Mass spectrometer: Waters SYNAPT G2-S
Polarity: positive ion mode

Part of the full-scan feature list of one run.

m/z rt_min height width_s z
690.442 10.72 4.0e3 24 -
692.263 10.72 3.8e3 41 -
738.066 10.72 3.8e3 37 -
816.524 10.72 3.8e3 29 -
843.539 10.72 3.7e3 46 -
712.248 10.72 3.4e3 17 -
758.677 10.72 3.2e3 41 -
682.828 10.72 3.1e3 21 -
778.299 10.72 2.5e3 33 -
776.894 10.72 2.3e3 37 -
758.567 10.80 7.4e3 29 1
747.477 10.80 6.1e3 45 -
740.462 10.80 5.6e3 25 -
769.496 10.80 5.2e3 45 -
766.495 10.80 4.9e3 17 -
673.428 10.80 4.4e3 42 -
699.432 10.80 3.4e3 78 -
678.438 10.80 3.2e3 70 -
767.488 10.86 6.5e3 29 -
787.503 10.86 4.8e3 17 -
684.431 10.86 4.3e3 58 -
777.507 10.86 3.8e3 53 -
728.469 10.86 3.5e3 33 -
691.271 10.86 3.4e3 29 -
765.503 10.86 3.2e3 29 -
762.078 10.86 3.1e3 29 -
739.473 10.94 3.9e3 34 -
756.493 10.94 3.0e3 51 -
715.455 11.00 3.5e3 49 -
784.491 11.00 3.3e3 29 -
848.541 11.00 3.3e3 42 -
832.531 11.00 3.0e3 42 -
771.502 11.00 2.8e3 41 -
670.258 11.00 2.5e3 20 -
763.295 11.00 2.3e3 42 -
686.433 11.08 5.6e3 37 -
742.462 11.08 4.8e3 46 -
743.466 11.08 4.4e3 29 -
731.472 11.08 3.9e3 34 -
791.506 11.08 3.5e3 37 -
725.468 11.08 3.4e3 78 -
741.068 11.08 3.2e3 34 -
677.426 11.08 2.9e3 24 -
653.407 11.08 2.8e3 54 -
803.522 11.08 2.8e3 46 -
797.531 11.08 2.8e3 25 -
695.440 11.14 3.3e3 44 -
689.438 11.14 3.2e3 41 3
807.515 11.14 3.2e3 41 -
719.468 11.14 2.8e3 51 -
756.072 11.14 2.4e3 25 -
769.487 11.14 2.3e3 29 -
765.481 11.20 2.8e3 65 -
731.276 11.20 2.8e3 37 -
828.520 11.20 2.7e3 34 -
805.505 11.20 2.6e3 20 -
734.477 11.28 4.0e3 29 -
693.448 11.28 3.9e3 29 -
724.455 11.28 2.9e3 71 -
689.935 11.28 2.8e3 22 -
742.876 11.28 2.5e3 29 -
811.522 11.28 2.4e3 37 -
636.393 11.28 2.3e3 24 -
714.451 11.34 3.3e3 32 -
698.439 11.34 3.0e3 46 -
701.438 11.34 2.9e3 74 -
773.483 11.34 2.9e3 65 -
801.516 11.34 2.8e3 61 -
704.451 11.34 2.5e3 44 -
725.269 11.34 2.5e3 29 -
716.456 11.42 3.3e3 20 -
762.499 11.42 2.4e3 66 -
766.487 11.48 3.1e3 58 -
679.424 11.48 2.9e3 63 -
703.455 11.48 2.5e3 25 -
754.476 11.57 3.5e3 36 -
729.455 11.57 3.4e3 54 -
674.422 11.57 2.8e3 41 1
745.475 11.62 3.3e3 29 -
728.462 11.62 3.1e3 49 -
692.442 11.62 2.7e3 37 -
688.444 11.62 2.4e3 29 -
829.524 11.68 8.3e3 20 -
709.446 11.76 2.9e3 37 -
717.447 11.76 2.4e3 29 -
740.472 11.90 3.1e3 57 2
741.466 11.96 2.8e3 24 -
767.498 12.04 2.3e3 49 -
734.464 12.10 2.5e3 20 -
754.487 12.52 2.7e3 54 -
124.087 13.20 1.3e4 58 -
103.956 13.26 2.0e4 22 -
144.983 13.26 9.8e3 22 -
105.954 13.26 8.5e3 22 -
146.981 13.26 5.1e3 22 -
741.462 13.34 3.5e3 17 -
217.105 13.34 3.3e3 136 -
229.141 13.34 3.0e3 148 -
776.491 13.34 2.7e3 71 -
828.546 13.40 1.1e4 14 1
806.567 13.40 7.6e3 17 -
758.471 13.40 5.3e3 21 -
710.445 13.40 4.6e3 17 -
757.480 13.40 4.1e3 29 -
737.458 13.40 3.7e3 21 -
794.508 13.40 3.5e3 33 -
748.373 13.40 2.5e3 34 -
122.965 13.54 1.2e4 12 -
137.965 13.54 5.5e3 16 -
109.970 13.54 4.0e3 20 -
246.863 13.54 3.1e3 16 -
138.972 13.54 2.4e3 16 -
113.964 13.60 6.0e4 35 1
141.959 13.60 1.2e4 29 -
241.884 13.68 6.2e3 20 -
213.889 13.68 5.4e3 17 -
184.885 13.74 2.8e3 20 -
131.930 13.82 2.7e3 25 -
137.988 13.96 2.5e4 48 1
117.935 13.96 3.6e3 64 -
